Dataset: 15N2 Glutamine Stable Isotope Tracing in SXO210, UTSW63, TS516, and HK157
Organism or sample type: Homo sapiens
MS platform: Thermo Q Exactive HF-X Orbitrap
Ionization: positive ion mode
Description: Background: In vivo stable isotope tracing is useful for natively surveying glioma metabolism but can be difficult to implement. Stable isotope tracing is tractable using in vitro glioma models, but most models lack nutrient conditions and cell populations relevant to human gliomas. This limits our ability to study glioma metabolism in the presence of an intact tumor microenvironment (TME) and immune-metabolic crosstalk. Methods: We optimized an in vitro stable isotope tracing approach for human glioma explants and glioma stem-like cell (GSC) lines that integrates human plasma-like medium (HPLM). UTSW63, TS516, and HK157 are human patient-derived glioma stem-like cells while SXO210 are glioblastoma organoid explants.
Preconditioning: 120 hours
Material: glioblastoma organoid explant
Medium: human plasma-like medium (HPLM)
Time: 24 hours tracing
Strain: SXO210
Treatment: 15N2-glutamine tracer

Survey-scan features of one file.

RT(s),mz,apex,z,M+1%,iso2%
363,118.086,1.7e7,-,-,-
364,74.096,1.4e7,1,5,-
364,248.149,8.9e6,1,5,-
368,158.154,3.8e6,1,4,-
371,171.149,1.5e6,-,-,-
372,90.091,1.8e6,-,-,-
375,83.060,3.8e6,-,-,-
380,129.102,4.2e6,-,-,-
380,128.953,1.3e6,-,-,-
384,129.102,1.1e7,1,4,-
385,83.060,4.1e6,-,-,-
385,113.107,2.9e6,-,-,-
386,129.102,1.3e7,1,3,-
389,144.927,1.7e6,-,-,-
391,113.107,1.2e7,-,-,-
391,150.112,6.5e6,1,3,-
391,74.096,5.5e6,-,-,-
391,193.118,1.9e6,-,-,-
393,83.060,3.4e6,-,-,-
394,113.107,1.7e7,1,3,-
394,83.060,3.9e6,-,-,-
394,204.994,2.0e6,-,-,-
394,90.091,1.6e6,-,-,-
397,74.096,1.0e7,1,3,-
399,116.071,2.5e7,1,3,-
399,74.096,9.6e6,1,3,-
400,118.086,1.2e7,-,-,-
401,140.002,1.6e6,-,-,-
404,118.086,1.2e7,-,-,-
404,128.953,1.6e6,-,-,-
404,171.149,1.4e6,-,-,-
405,144.982,1.4e6,-,-,-
406,122.081,3.6e6,-,-,-
409,239.105,3.4e6,1,4,2
409,104.107,2.2e6,-,-,-
412,104.107,6.1e6,-,-,-
413,83.060,4.0e6,-,-,-
414,181.028,1.4e7,1,3,-
414,74.096,9.8e6,1,3,-
414,165.050,1.3e6,-,-,-
415,104.107,5.0e7,-,-,-
416,162.108,1.5e6,-,-,-
416,128.953,1.4e6,-,-,-
419,162.112,3.4e8,1,7,-
421,104.107,2.5e8,-,-,-
421,162.115,3.1e6,-,-,-
421,162.118,1.4e6,-,-,-
423,104.107,2.7e8,1,6,-
423,139.050,7.1e6,1,4,-
426,104.107,3.0e8,1,0,-
426,122.081,1.5e7,-,-,-
427,104.107,2.7e8,1,0,-
429,104.107,3.1e8,1,0,-
431,104.107,2.3e8,-,-,-
434,104.107,1.7e8,-,-,-
434,122.081,7.7e7,1,0,-
435,122.081,8.3e7,1,0,-
435,123.084,2.6e6,-,-,-
435,95.060,2.3e6,-,-,-
435,144.982,1.3e6,-,-,-
436,104.071,4.0e6,1,3,-
438,122.081,7.1e7,-,-,-
439,118.086,9.7e6,-,-,-
439,150.112,4.2e6,-,-,-
441,104.107,1.0e8,-,-,-
442,171.149,1.3e6,-,-,-
443,104.107,6.7e7,-,-,-
444,95.060,3.3e6,-,-,-
444,112.087,1.5e6,-,-,-
446,83.060,3.9e6,-,-,-
448,122.081,4.4e7,-,-,-
448,144.982,2.0e6,-,-,-
451,95.060,2.9e6,1,4,-
452,118.086,9.7e6,1,3,-
453,90.055,1.3e6,-,-,-
457,132.077,1.3e9,1,1,-
458,133.073,7.6e6,-,-,-
459,132.079,9.9e6,-,-,-
459,132.080,6.2e6,-,-,-
459,132.066,1.6e6,-,-,-
459,132.089,1.4e6,-,-,-
460,258.109,3.0e7,1,5,1
460,114.066,3.1e6,-,-,-
460,263.145,2.8e6,-,-,-
461,132.077,1.2e9,1,4,-
464,106.086,2.0e7,-,-,-
464,132.049,5.0e6,-,-,-
464,132.087,1.8e6,-,-,-
464,132.068,1.6e6,-,-,-
467,90.055,2.4e7,-,-,-
467,88.076,1.6e7,-,-,-
468,106.086,1.9e8,-,-,-
468,122.081,8.8e6,-,-,-
468,120.065,5.8e6,-,-,-
468,149.023,2.5e6,-,-,-
470,106.086,1.7e8,-,-,-
470,88.076,1.8e7,-,-,-
470,110.027,6.6e6,-,-,-
472,713.064,2.8e6,1,9,79
472,711.067,2.3e6,1,8,-
473,126.022,7.9e6,1,1,3
475,147.076,3.0e7,-,-,-
475,130.050,1.5e7,1,18,-
476,106.086,4.8e8,1,0,-
476,149.023,4.5e6,1,3,-
477,88.076,3.8e7,1,3,-
477,84.044,3.2e7,1,3,-
477,107.089,1.9e7,1,4,-
477,70.065,1.8e6,-,-,-
478,106.086,3.4e8,1,0,-
478,147.076,2.1e8,1,4,-
478,84.044,1.7e7,1,5,-
480,130.050,1.1e8,1,3,-
480,83.060,3.9e6,-,-,-
481,106.086,3.0e8,-,-,-
482,122.081,6.5e6,-,-,-
483,133.060,2.4e6,-,-,-
484,147.076,7.4e7,-,-,-
484,104.070,5.7e6,1,3,9
484,90.091,2.3e6,-,-,-
485,106.086,1.2e8,-,-,-
485,76.039,5.7e6,-,-,-
485,150.112,3.3e6,-,-,-
486,84.044,1.2e7,-,-,-
488,118.061,9.6e6,-,-,-
489,133.061,3.4e7,1,2,-
489,87.055,1.4e6,-,-,-
490,90.091,6.6e6,-,-,-
490,155.042,3.4e6,1,2,-
491,212.095,5.4e7,1,4,2
491,118.061,4.6e7,1,1,-
492,76.039,1.2e8,1,2,-
492,122.081,2.5e7,-,-,-
493,76.039,1.3e8,1,2,-
493,104.070,2.5e6,-,-,-
494,122.081,2.5e7,-,-,-
494,90.091,1.3e7,-,-,-
494,112.087,1.5e6,-,-,-
496,184.073,2.4e6,-,-,-
497,76.039,7.3e7,-,-,-
497,118.061,3.2e7,-,-,-
498,122.081,2.4e7,1,2,2
499,118.086,9.7e6,-,-,-
499,150.112,3.9e6,-,-,-
499,95.060,3.2e6,-,-,-
499,104.107,1.5e6,-,-,-
500,106.050,5.8e6,1,1,-
500,144.982,1.8e6,-,-,-
501,348.069,4.0e6,1,7,-
502,184.073,7.7e7,1,4,-
502,90.091,3.2e7,1,3,-
502,262.050,3.3e6,1,3,2
504,176.103,5.3e6,1,3,-
504,159.076,2.4e6,1,6,-
505,83.060,3.7e6,-,-,-
506,148.060,2.9e7,-,-,-
506,88.076,2.9e6,-,-,-
506,144.982,2.0e6,-,-,-
507,90.091,3.1e7,-,-,-
507,308.091,2.3e7,1,5,2
507,84.044,9.6e6,-,-,-
508,148.060,9.5e7,1,5,-
508,84.044,1.3e7,-,-,-
509,330.072,2.1e6,1,10,4
510,130.050,1.5e7,1,2,-
512,84.044,1.6e7,1,3,-
512,102.055,3.9e6,1,2,-
512,83.060,3.5e6,-,-,-
513,90.091,2.6e7,-,-,-
513,118.086,7.5e6,-,-,-
513,88.076,2.5e6,-,-,-
513,144.982,1.5e6,1,6,-
515,162.076,2.4e7,1,4,-
515,144.065,5.7e6,1,3,-
516,90.091,1.6e7,-,-,-
516,98.060,1.2e6,1,3,-
518,122.081,1.7e7,-,-,-
518,106.086,3.5e6,-,-,-
518,144.982,1.8e6,-,-,-
520,95.060,2.7e6,-,-,-
522,122.081,1.7e7,-,-,-
522,90.091,1.3e7,-,-,-
522,118.086,7.1e6,-,-,-
524,331.044,3.4e6,1,5,1
527,90.091,1.3e7,-,-,-
527,83.060,3.7e6,-,-,-
527,315.078,1.4e6,1,8,2
528,122.081,1.8e7,-,-,-
529,149.023,2.2e6,1,5,-
531,106.086,1.9e6,-,-,-
532,156.077,3.2e6,-,-,-
533,277.139,7.4e6,1,5,-
533,76.039,2.4e6,-,-,-
536,90.091,7.5e6,-,-,-
540,122.081,1.8e7,-,-,-
540,83.060,3.6e6,-,-,-
540,95.060,2.6e6,-,-,-
540,88.076,2.5e6,-,-,-
545,122.081,1.7e7,-,-,-
545,104.070,1.6e6,-,-,-
545,112.087,1.3e6,-,-,-
546,118.086,7.7e6,-,-,-
548,76.039,1.9e6,-,-,-
550,88.076,2.3e6,-,-,-
551,350.015,7.4e6,1,6,1
551,90.091,2.9e6,-,-,-
551,315.079,2.0e6,1,6,-
554,83.060,3.9e6,-,-,-
564,122.081,1.4e7,-,-,-
566,90.091,1.6e6,-,-,-
566,76.039,1.5e6,-,-,-
570,122.081,1.5e7,-,-,-
573,83.060,3.9e6,-,-,-
573,88.076,2.4e6,-,-,-
576,122.081,1.6e7,-,-,-
577,118.086,7.1e6,-,-,-
577,150.112,4.1e6,-,-,-
577,95.060,3.2e6,-,-,-
577,112.087,1.6e6,-,-,-
583,118.086,5.8e6,-,-,-
586,118.086,7.3e6,-,-,-
586,95.060,3.1e6,-,-,-
593,88.076,2.5e6,-,-,-
598,83.060,3.6e6,-,-,-
598,88.076,2.4e6,-,-,-
602,95.060,3.0e6,-,-,-
607,171.149,1.7e6,-,-,-
609,88.076,2.3e6,-,-,-
610,122.081,1.4e7,-,-,-
610,164.128,2.7e6,-,-,-
612,83.060,3.0e6,-,-,-
616,122.081,1.7e7,-,-,-
616,118.086,9.0e6,-,-,-
616,150.112,4.6e6,-,-,-
616,95.060,3.7e6,-,-,-
616,88.076,2.7e6,-,-,-
616,112.087,2.2e6,-,-,-
616,106.086,1.4e6,-,-,-
618,83.060,3.0e6,-,-,-
620,132.076,1.3e6,-,-,-
622,83.060,3.1e6,-,-,-
624,83.060,3.1e6,-,-,-
626,118.086,6.2e6,-,-,-
633,137.071,5.6e6,-,-,-
633,95.060,2.6e6,-,-,-
638,293.097,1.5e7,1,6,-
638,88.076,2.3e6,-,-,-
640,137.071,7.2e6,1,3,-
640,83.060,3.0e6,-,-,-
641,122.081,9.8e6,-,-,-
641,315.079,4.2e6,1,5,1
646,88.076,2.3e6,-,-,-
650,118.086,5.6e6,-,-,-
651,137.071,6.6e6,-,-,-
652,118.086,6.8e6,-,-,-
654,122.081,1.1e7,-,-,-
655,118.086,6.4e6,-,-,-
655,95.060,2.8e6,-,-,-
655,112.087,1.6e6,-,-,-
658,83.060,2.0e6,-,-,-
664,95.060,3.2e6,-,-,-
665,122.081,1.3e7,-,-,-
666,88.076,2.4e6,-,-,-
666,112.087,2.0e6,-,-,-
673,122.081,9.9e6,-,-,-
675,118.086,6.1e6,-,-,-
675,83.060,2.3e6,-,-,-
676,95.060,2.9e6,-,-,-
678,122.081,1.2e7,-,-,-
685,88.076,2.1e6,-,-,-
686,118.086,7.9e6,-,-,-
686,150.112,4.6e6,-,-,-
686,95.060,3.5e6,-,-,-
686,83.060,2.9e6,-,-,-
686,106.086,1.3e6,1,4,1
687,132.077,2.2e6,-,-,-
689,83.060,1.8e6,-,-,-
694,122.081,1.3e7,-,-,-
694,150.112,4.1e6,-,-,-
694,88.076,2.0e6,-,-,-
694,112.087,1.9e6,-,-,-
699,122.081,1.1e7,-,-,-
705,118.086,6.5e6,-,-,-
705,150.112,3.6e6,-,-,-
705,95.060,2.9e6,-,-,-
705,88.076,1.7e6,-,-,-
707,122.081,9.6e6,-,-,-
709,95.060,2.6e6,-,-,-
713,83.060,2.0e6,-,-,-
713,88.076,1.7e6,-,-,-
714,122.081,1.2e7,-,-,-
722,95.060,1.8e6,-,-,-
728,83.060,1.7e6,-,-,-
730,132.077,1.9e6,-,-,-
733,118.086,7.8e6,-,-,-
733,150.112,4.3e6,-,-,-
733,95.060,4.0e6,-,-,-
736,118.086,9.9e6,-,-,-
736,83.060,2.5e6,-,-,-
736,88.076,2.4e6,-,-,-
736,112.087,2.1e6,-,-,-
737,122.081,1.7e7,-,-,-
742,95.060,4.1e6,-,-,-
748,150.112,5.2e6,-,-,-
748,95.060,4.3e6,-,-,-
748,83.060,2.5e6,-,-,-
748,74.096,1.6e6,1,3,-
749,88.076,3.1e6,-,-,-
751,118.086,1.2e7,-,-,-
753,175.119,7.0e6,-,-,-
753,112.087,3.5e6,1,3,18
753,104.070,2.1e6,-,-,-
753,171.112,1.5e6,-,-,-
759,122.081,2.8e7,-,-,-
759,175.119,1.8e7,-,-,-
759,118.086,1.4e7,-,-,-
761,106.086,1.9e6,1,2,-
768,118.086,1.3e7,-,-,-
768,83.060,3.2e6,-,-,-
770,74.096,1.4e6,-,-,-
772,171.149,1.4e6,-,-,-
777,171.149,1.2e6,-,-,-
778,122.081,3.2e7,-,-,-
778,95.060,7.1e6,-,-,-
778,112.087,5.1e6,1,2,-
778,88.076,3.8e6,-,-,-
778,74.096,2.5e6,-,-,-
779,118.086,1.7e7,-,-,-
786,118.086,9.5e6,-,-,-
786,88.076,2.6e6,-,-,-
787,83.060,1.7e6,-,-,-
791,88.076,2.9e6,-,-,-
794,83.060,2.1e6,-,-,-
801,95.060,6.3e6,-,-,-
802,122.081,2.6e7,-,-,-
802,118.086,1.2e7,1,3,-
805,95.060,5.0e6,-,-,-
806,88.076,2.5e6,-,-,-
806,171.149,1.4e6,-,-,-
807,83.060,1.9e6,-,-,-
807,114.066,1.6e6,-,-,-
808,122.081,2.5e7,1,0,2
808,104.070,2.0e6,-,-,-
808,171.112,1.3e6,-,-,-
809,95.060,5.7e6,-,-,-
809,88.076,2.7e6,-,-,-
814,118.086,1.1e7,-,-,-
814,95.060,5.7e6,-,-,-
814,213.098,1.4e6,-,-,-
814,144.982,1.3e6,-,-,-
817,88.076,2.8e6,-,-,-
822,122.081,2.0e7,-,-,-
824,83.060,1.8e6,-,-,-
829,118.086,1.0e7,-,-,-
831,122.081,2.0e7,-,-,-
832,144.982,1.3e6,-,-,-
836,118.086,1.0e7,-,-,-
836,95.060,5.7e6,-,-,-
836,83.060,1.7e6,-,-,-
838,118.086,9.1e6,-,-,-
844,122.081,2.4e7,-,-,-
844,88.076,2.6e6,-,-,-
844,104.070,1.7e6,-,-,-
851,171.149,1.4e6,-,-,-
854,212.095,3.3e7,-,-,-
854,112.087,3.6e6,-,-,-
854,88.076,3.0e6,-,-,-
854,104.070,2.0e6,-,-,-
854,83.060,1.9e6,-,-,-
854,144.982,1.4e6,-,-,-
856,122.081,2.9e7,1,2,-
856,118.086,1.3e7,-,-,-
857,95.060,5.3e6,1,3,-
860,462.145,2.3e6,1,27,-
861,445.118,2.0e6,1,25,-
866,186.034,4.4e6,1,4,-
867,95.060,5.1e6,-,-,-
868,122.081,2.5e7,1,1,-
868,118.086,1.1e7,-,-,-
868,157.170,1.4e6,-,-,-
868,74.096,1.3e6,-,-,-
